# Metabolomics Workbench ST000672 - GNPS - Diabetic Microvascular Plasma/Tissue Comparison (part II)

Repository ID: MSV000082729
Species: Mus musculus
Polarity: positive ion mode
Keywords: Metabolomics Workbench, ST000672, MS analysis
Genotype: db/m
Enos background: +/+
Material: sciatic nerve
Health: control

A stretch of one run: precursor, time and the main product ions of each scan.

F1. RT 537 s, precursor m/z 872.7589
86.098,3.98; 124.999,10.42
184.072,100.00; 184.857,4.66
184.962,4.80; 185.067,4.30
504.341,3.62; 590.451,2.69
608.462,9.61; 689.641,3.30
869.921,29.56

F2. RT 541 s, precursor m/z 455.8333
86.099,2.30; 320.203,2.60
321.209,100.00; 407.321,19.91
455.828,29.49

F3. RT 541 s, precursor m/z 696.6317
265.252,2.77; 395.317,5.01
397.331,69.84; 409.331,13.28
423.345,83.22; 425.359,2.38
563.499,4.85; 577.517,100.00
591.533,20.31; 661.605,2.86

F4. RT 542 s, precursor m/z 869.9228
184.072,100.00; 185.076,10.35
504.341,7.13; 587.476,6.84
613.495,6.99; 684.591,12.92
686.599,12.01; 711.623,11.29
807.580,6.52; 807.605,6.52
835.602,14.06; 836.619,6.12
844.679,76.83; 845.652,5.64
845.700,7.99; 847.683,10.78
865.699,9.12; 866.589,4.15
866.646,46.86; 866.674,35.52
866.732,6.23; 866.917,10.38
867.617,13.20; 867.658,14.62

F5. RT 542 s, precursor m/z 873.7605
86.098,3.41; 125.000,9.71
184.072,100.00; 184.962,4.12
185.075,34.87; 608.459,3.37
609.464,6.31; 690.643,2.88
870.922,28.59

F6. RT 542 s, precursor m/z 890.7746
313.271,4.93; 337.272,5.26
339.289,1.93; 573.485,25.34
575.499,57.52; 577.514,4.03
590.484,3.48; 591.496,7.75
593.510,8.75; 599.501,11.21
601.516,28.86; 602.520,2.06
603.527,6.49; 617.511,15.60
619.521,4.11; 837.729,3.85
855.740,92.09; 873.744,38.55
890.770,100.00

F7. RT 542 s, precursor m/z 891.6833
504.343,7.89; 573.484,2.86
574.487,4.39; 575.500,4.66
576.504,9.41; 590.453,7.92
592.496,0.99; 593.517,0.82
594.517,0.99; 599.501,0.79
600.504,2.11; 601.516,2.67
602.519,4.98; 603.531,0.85
617.503,1.10; 618.510,2.63
666.280,0.87; 689.643,3.81
707.496,4.12; 750.553,1.15
824.539,0.97; 838.729,1.16
851.580,1.09; 856.740,21.48
872.703,3.72; 873.707,0.93
874.753,8.60; 891.679,100.00

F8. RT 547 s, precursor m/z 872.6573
86.098,3.90; 125.000,10.26
184.073,100.00; 184.858,4.71
184.963,5.00; 185.169,4.32
504.344,3.58; 608.463,9.36
689.642,3.38; 869.923,33.66

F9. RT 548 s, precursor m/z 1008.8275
264.269,4.11; 546.523,11.77
564.536,9.53; 592.570,2.62
872.707,2.24; 990.832,100.00
1008.841,46.92

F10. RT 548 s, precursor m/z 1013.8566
135.116,2.77; 184.072,12.47
265.255,2.77; 282.278,3.43
307.299,2.98; 307.314,4.78
310.310,81.54; 338.341,4.38
589.520,4.55; 589.551,42.16
605.562,3.35; 617.576,4.23
728.559,18.60; 871.659,3.02
872.684,8.80; 872.721,26.66
872.763,3.02; 873.707,89.31
898.712,12.50; 898.747,3.06
898.777,2.81; 953.694,3.16
995.860,14.23; 995.897,3.22
996.653,8.60; 996.805,27.15
996.841,97.02; 1013.847,100.00

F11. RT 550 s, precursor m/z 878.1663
184.073,12.79; 185.075,5.50
186.079,6.48; 187.082,1.95
504.345,5.91; 562.418,3.85
564.499,2.45; 577.497,2.57
590.453,6.78; 603.534,1.75
604.519,3.60; 605.476,1.75
607.493,2.44; 689.639,4.42
691.640,2.97; 703.647,2.21
843.701,2.07; 858.708,3.25
859.693,4.93; 859.764,2.09
860.698,5.52; 872.713,4.62
873.672,1.87; 873.722,4.04
874.698,3.69; 874.736,3.69
875.697,2.58; 878.166,100.00

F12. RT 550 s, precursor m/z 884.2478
184.072,22.01; 504.341,2.78
689.641,2.83; 711.623,8.54
712.624,6.92; 835.615,13.10
836.617,11.82; 872.707,100.00
873.709,96.73; 874.714,6.16

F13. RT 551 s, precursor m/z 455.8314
163.015,2.00; 321.208,100.00
407.318,13.24; 455.833,32.47

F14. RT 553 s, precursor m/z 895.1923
146.982,10.74; 184.073,4.52
689.641,24.29; 690.644,6.22
711.625,78.36; 712.626,26.26
835.616,100.00; 836.619,46.44
891.824,3.39; 895.191,19.32

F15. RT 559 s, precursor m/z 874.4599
184.072,100.00; 185.075,29.68
186.077,9.14; 689.640,15.43
871.915,9.90

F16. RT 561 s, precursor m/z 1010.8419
264.267,1.97; 265.251,0.89
285.243,1.75; 311.259,4.25
313.274,6.66; 339.289,2.92
373.271,0.88; 391.285,0.81
401.290,1.02; 409.298,1.79
427.304,3.22; 549.487,14.15
566.550,1.69; 567.494,1.58
574.555,5.05; 575.507,1.83
576.575,1.14; 577.519,2.10
584.562,3.60; 592.567,8.43
594.581,2.26; 602.584,0.76
610.576,5.10; 612.592,4.55
620.595,2.08; 638.605,1.67
992.849,36.47; 1010.830,100.00

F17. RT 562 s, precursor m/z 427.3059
81.068,2.10; 88.118,2.50
93.074,1.28; 95.087,4.54
97.105,5.90; 109.105,1.39
111.116,1.40; 121.102,8.05
135.120,3.09; 145.047,3.20
147.118,1.61; 185.113,9.05
193.163,2.77; 247.234,4.18
247.250,12.03; 263.241,2.16
265.251,39.01; 319.267,3.57
344.976,1.24; 349.270,7.46
355.268,3.76; 361.276,3.79
373.272,9.45; 391.281,8.37
409.293,8.07; 409.311,8.07
410.394,4.04; 427.304,100.00

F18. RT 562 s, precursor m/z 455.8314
321.208,100.00; 407.319,20.96
455.830,28.32

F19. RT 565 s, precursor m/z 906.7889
59.064,0.80; 227.203,0.71
547.474,0.65; 575.498,14.26
577.521,5.80; 578.525,1.10
589.515,6.06; 591.531,1.98
601.510,0.94; 603.530,15.26
605.479,0.67; 605.541,0.88
606.490,0.79; 607.490,21.42
609.510,2.83; 615.529,2.26
617.549,2.05; 619.538,0.99
632.494,0.81; 633.507,9.35
635.516,4.10; 723.623,0.74
848.700,1.44; 871.770,9.33
889.694,4.67; 889.766,4.32
903.892,0.78; 906.778,100.00

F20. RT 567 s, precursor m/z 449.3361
59.063,62.99; 102.138,1.51
133.099,1.72; 287.234,2.53
366.195,1.43; 368.327,1.43
413.276,4.54; 449.339,100.00

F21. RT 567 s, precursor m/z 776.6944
263.235,5.00; 339.288,6.26
385.276,4.66; 477.391,75.79
479.408,100.00; 481.422,7.44
491.408,20.86; 493.424,5.27
503.409,17.73; 505.425,34.47
517.425,12.67; 519.440,17.22
521.453,7.94; 522.526,5.18
531.440,9.34; 533.455,12.44
545.456,5.33; 547.471,15.86
559.469,9.53; 561.487,22.66
573.489,15.64; 575.503,34.99
587.503,15.07; 589.515,7.37
601.518,79.53; 603.537,14.64
661.611,53.45; 759.646,20.74

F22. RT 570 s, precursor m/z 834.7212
88.113,7.93; 184.075,2.24
547.472,4.88; 549.488,1.92
561.445,2.70; 575.501,76.07
577.521,1.82; 603.531,20.13
817.684,4.23; 834.725,100.00

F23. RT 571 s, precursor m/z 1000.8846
100.114,1.01; 102.129,2.92
184.073,2.49; 601.503,0.50
603.541,1.28; 858.673,0.63
872.701,1.80; 898.718,0.54
898.733,0.64; 899.687,1.66
899.731,6.93; 899.783,0.53
913.727,0.93; 913.770,0.90
940.682,1.23; 1000.874,100.00

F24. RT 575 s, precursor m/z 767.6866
465.386,1.42; 466.398,2.13
467.399,4.58; 468.410,6.75
469.417,4.61; 470.411,1.68
491.410,1.33; 492.419,2.58
493.419,11.32; 494.425,12.08
495.434,4.26; 496.440,6.30
520.429,1.47; 520.448,1.33
521.446,4.13; 522.453,7.13
523.457,2.57; 524.469,1.75
549.479,3.15; 550.492,8.14
551.496,4.08; 552.499,4.49
576.505,2.23; 577.508,5.72
578.513,8.84; 580.521,3.07
689.641,1.87; 767.684,100.00

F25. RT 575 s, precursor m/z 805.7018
59.062,2.71; 313.275,1.23
321.207,2.83; 407.319,2.35
493.428,1.83; 505.417,1.96
506.430,2.09; 507.442,4.27
508.444,4.57; 519.436,2.85
533.454,3.05; 534.459,6.65
545.455,1.97; 546.451,1.29
547.465,2.32; 548.473,3.42
550.484,1.54; 562.483,2.75
573.484,3.70; 574.487,3.64
578.510,1.16; 601.510,1.91
602.522,1.35; 689.625,1.18
690.644,48.93; 745.597,7.27
788.619,2.47; 805.699,100.00

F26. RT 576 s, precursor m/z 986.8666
88.113,5.50; 184.072,1.64
523.475,0.56; 678.500,0.60
689.615,0.56; 728.555,0.62
844.677,0.62; 873.678,1.24
886.712,1.87; 886.752,0.54
887.736,3.53; 898.711,1.78
898.752,0.81; 899.732,18.64
926.643,0.79; 969.606,0.62
983.711,0.67; 986.869,100.00

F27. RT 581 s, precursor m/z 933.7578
59.064,24.71; 184.073,12.25
602.524,4.91; 603.533,8.96
606.552,3.98; 618.555,5.55
620.558,4.79; 632.539,6.00
633.540,10.40; 636.484,6.79
845.677,21.30; 846.680,100.00
848.654,6.72; 874.708,16.31
875.713,74.43; 898.776,14.39
916.693,25.43; 916.732,9.31
916.789,5.12; 920.745,4.20
930.813,6.10

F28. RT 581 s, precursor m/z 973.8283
184.072,9.96; 872.705,82.23
886.720,100.00; 973.832,19.03

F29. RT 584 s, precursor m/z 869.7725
237.221,2.07; 261.220,7.80
262.224,3.90; 263.236,3.38
311.257,3.00; 317.246,3.32
318.250,2.09; 337.273,3.28
524.449,2.17; 569.451,3.32
570.456,5.97; 571.468,54.29
572.471,84.97; 573.483,55.04
574.486,86.37; 575.499,3.62
576.503,6.01; 596.468,3.42
597.483,51.45; 598.486,92.49
599.499,8.28; 600.502,18.34
601.512,2.15; 602.516,4.51
834.698,16.50; 851.705,2.37
852.708,100.00; 866.958,5.97

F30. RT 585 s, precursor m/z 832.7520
184.073,14.90; 532.441,9.43
533.453,37.63; 534.457,83.18
535.463,91.72; 536.476,8.02
537.482,7.75; 546.457,18.54
547.463,34.27; 548.471,12.10
549.477,14.28; 559.471,27.50
560.472,71.98; 561.478,100.00
572.480,8.29; 573.484,24.54
574.488,51.80; 575.492,72.50
576.504,22.32; 577.509,27.68
587.491,7.51; 588.504,13.75
589.505,22.12; 600.509,12.60
601.507,18.68; 603.523,9.64
691.645,12.13; 815.695,75.42

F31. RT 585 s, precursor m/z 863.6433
88.113,88.42; 89.117,9.41
547.481,3.26; 550.501,3.27
564.470,3.31; 575.504,10.74
576.502,28.02; 577.530,4.94
578.531,6.03; 590.483,4.09
592.484,2.83; 603.536,23.96
604.534,57.28; 761.578,5.26
762.584,11.52; 846.727,5.84
860.895,3.41; 861.049,3.24
863.653,100.00

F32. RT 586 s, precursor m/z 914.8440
88.113,100.00; 102.128,11.24
184.072,3.77; 577.513,4.44
599.501,13.98; 601.515,61.15
602.521,8.70; 603.532,20.71
615.496,31.07; 617.509,21.57
813.686,4.58; 897.746,27.49
911.877,6.40

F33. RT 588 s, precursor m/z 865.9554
88.113,100.00; 89.117,31.46
90.120,5.34; 184.073,4.91
548.453,4.39; 549.480,5.34
549.500,5.02; 550.486,3.77
552.502,7.88; 566.495,8.29
575.506,9.83; 576.507,14.11
577.513,32.48; 578.515,35.09
591.490,7.73; 592.499,11.18
592.532,4.89; 593.508,5.22
594.532,3.92; 604.531,13.27
605.537,34.61; 606.543,25.13
830.759,3.86; 848.735,12.10
851.712,3.91; 862.923,5.51
863.019,8.66

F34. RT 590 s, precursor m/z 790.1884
125.002,3.29; 184.074,89.76
185.077,13.74; 186.079,3.17
491.397,4.78; 517.418,3.02
547.495,3.88; 605.548,100.00
675.611,7.33; 732.543,2.70
788.131,8.39

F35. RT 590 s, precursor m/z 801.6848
184.073,2.82; 285.240,0.56
311.259,0.76; 499.445,0.91
517.458,1.31; 519.430,1.29
521.456,3.01; 545.459,2.03
545.732,0.72; 547.469,15.88
549.487,0.70; 573.484,14.89
575.503,1.90; 591.521,0.67
601.520,1.92; 686.609,0.73
783.677,5.70; 797.660,0.92
801.688,100.00

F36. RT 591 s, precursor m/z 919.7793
311.240,4.64; 337.272,2.98
339.288,3.35; 477.397,4.35
478.398,4.33; 493.387,5.73
494.385,3.32; 573.485,63.47
574.489,100.00; 599.501,4.10
600.503,8.05; 601.516,13.60
602.518,28.02; 603.529,30.38
604.535,55.53; 606.555,4.56
617.502,3.74; 618.515,9.71
619.526,34.22; 620.529,65.95
621.488,11.29; 622.490,21.20
624.505,3.87; 646.492,4.95
647.505,11.51; 648.503,31.27
884.774,21.46; 902.752,70.51

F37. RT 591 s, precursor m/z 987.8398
184.074,6.28; 872.703,10.00
886.721,10.96; 900.738,100.00
987.848,6.56

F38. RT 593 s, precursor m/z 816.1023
166.061,2.83; 184.072,100.00
185.084,3.37; 519.431,2.38
521.451,5.73; 547.460,3.43
797.637,2.36; 798.786,2.36

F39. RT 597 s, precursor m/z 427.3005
53.039,1.03; 67.055,1.16
69.069,1.17; 81.072,5.09
83.086,2.58; 93.067,5.46
111.115,2.98; 135.119,4.93
151.147,1.74; 163.160,7.23
185.109,5.77; 247.246,6.67
265.255,38.16; 307.253,4.96
340.193,7.82; 391.288,8.39
409.300,12.88; 427.304,100.00

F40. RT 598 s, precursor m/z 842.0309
88.114,13.20; 184.075,100.00
521.449,46.09; 523.478,29.98
547.461,24.73; 547.486,43.14
549.470,9.55; 549.491,87.10
552.493,19.15; 575.512,28.41
587.513,11.52; 599.510,6.65
600.520,6.65; 601.520,6.66
603.552,10.01; 656.547,10.44
687.613,10.68; 768.732,11.30
806.731,11.58; 823.730,7.80
824.774,23.41; 824.829,7.80

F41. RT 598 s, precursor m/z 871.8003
237.221,3.07; 245.226,2.95
261.222,8.12; 262.225,4.57
263.237,8.00; 264.241,5.75
311.258,4.09; 312.262,2.26
317.248,2.65; 319.263,2.15
337.273,5.38; 338.277,3.19
571.470,26.17; 572.473,38.79
573.484,69.38; 574.487,83.25
575.500,36.45; 576.503,47.46
597.486,21.17; 598.489,36.25
599.500,56.05; 600.503,79.74
601.519,8.61; 602.518,18.44
836.718,20.52; 853.725,3.36
854.726,100.00; 868.975,8.04

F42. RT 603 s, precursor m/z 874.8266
184.073,12.04; 185.076,2.70
263.236,4.39; 264.240,3.45
265.249,2.59; 573.485,25.81
574.488,75.68; 575.493,100.00
576.503,96.75; 577.506,97.74
578.518,4.46; 579.522,4.11
599.499,9.31; 600.503,33.03
601.509,57.99; 602.519,75.36
603.522,86.78; 604.534,2.01
605.532,2.69; 689.641,5.48
839.733,8.57; 856.743,2.35
857.745,68.95; 871.978,6.31

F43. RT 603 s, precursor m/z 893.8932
88.114,100.00; 89.117,29.54
90.119,4.36; 116.145,7.39
117.147,2.53; 578.521,2.54
605.541,3.53; 620.451,3.09
876.714,2.94; 890.840,2.78
890.946,4.45

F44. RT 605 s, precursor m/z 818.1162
125.000,24.43; 184.074,100.00
185.075,28.47; 520.545,13.17
589.567,14.02; 633.598,18.16

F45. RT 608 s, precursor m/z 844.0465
125.000,2.88; 184.074,100.00
185.078,5.25; 339.276,3.16
523.480,13.74; 547.465,8.03
547.480,10.03; 549.476,56.30
575.508,29.85; 659.588,9.92
659.600,2.20

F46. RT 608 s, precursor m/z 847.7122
237.221,3.09; 239.236,2.42
245.226,2.28; 263.237,7.22
264.240,3.45; 311.257,2.11
313.273,3.77; 314.276,2.07
547.469,31.91; 548.473,48.41
549.484,66.36; 550.487,84.91
551.500,5.49; 552.506,9.76
573.484,72.61; 574.487,98.83
575.499,73.97; 576.502,100.00
577.516,5.32; 578.519,10.00
601.516,18.81; 602.520,40.82
604.535,3.26; 812.716,8.04
830.726,41.87; 845.044,6.38

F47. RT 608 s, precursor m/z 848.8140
263.236,3.33; 264.239,2.43
547.470,7.87; 548.474,22.39
549.482,57.80; 550.489,56.93
551.493,62.20; 552.505,4.54
553.509,4.74; 573.486,20.41
574.489,65.92; 575.495,100.00
576.504,66.31; 577.508,84.06
578.520,3.93; 579.523,4.38
601.515,3.42; 602.519,13.63
603.525,22.08; 813.721,5.02
831.731,26.99; 846.043,3.66

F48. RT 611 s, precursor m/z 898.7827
245.226,4.86; 261.221,5.23
263.236,11.61; 265.252,5.33
319.262,4.00; 337.273,7.32
339.288,10.48; 525.464,3.35
543.474,2.46; 573.485,2.09
599.498,89.45; 601.105,3.12
601.513,100.00; 602.547,5.07
602.935,5.22; 603.117,3.85
603.136,2.87; 603.314,3.08
603.524,21.50; 615.519,2.33
617.511,3.12; 627.532,3.23
769.639,2.44; 783.656,2.37
863.744,17.86; 881.752,98.83
895.913,8.42; 898.778,89.01

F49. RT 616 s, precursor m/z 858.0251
184.073,3.66; 313.277,5.07
527.466,3.30; 527.488,6.36
545.491,10.13; 560.508,2.61
573.487,2.85; 575.500,59.54
577.516,19.46; 591.524,3.28
601.516,100.00; 603.531,19.22
617.509,2.44; 647.561,3.12
839.745,21.69; 840.732,3.43

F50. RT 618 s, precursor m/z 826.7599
523.476,1.92; 524.479,1.82
525.477,3.92; 526.476,4.67
527.480,3.37; 549.478,1.06
550.488,6.28; 551.490,19.48
552.493,28.74; 553.501,22.61
554.511,8.33; 555.512,5.99
578.506,0.81; 578.523,1.58
579.525,4.74; 580.527,6.85
581.528,4.35; 646.633,0.97
808.661,1.58; 809.725,0.79
826.763,100.00

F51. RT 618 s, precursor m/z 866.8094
88.113,11.66; 146.981,2.31
184.074,6.96; 207.991,0.73
524.474,1.74; 549.477,2.08
549.499,1.79; 550.491,4.17
552.510,0.60; 563.533,0.60
565.506,2.42; 576.482,1.83
576.498,1.22; 577.504,2.75
579.516,0.61; 591.536,2.47
592.491,2.47; 592.533,2.78
593.527,0.62; 594.540,2.48
661.635,1.31; 683.569,1.99
683.595,8.63; 806.737,5.05
807.585,7.57; 866.804,100.00
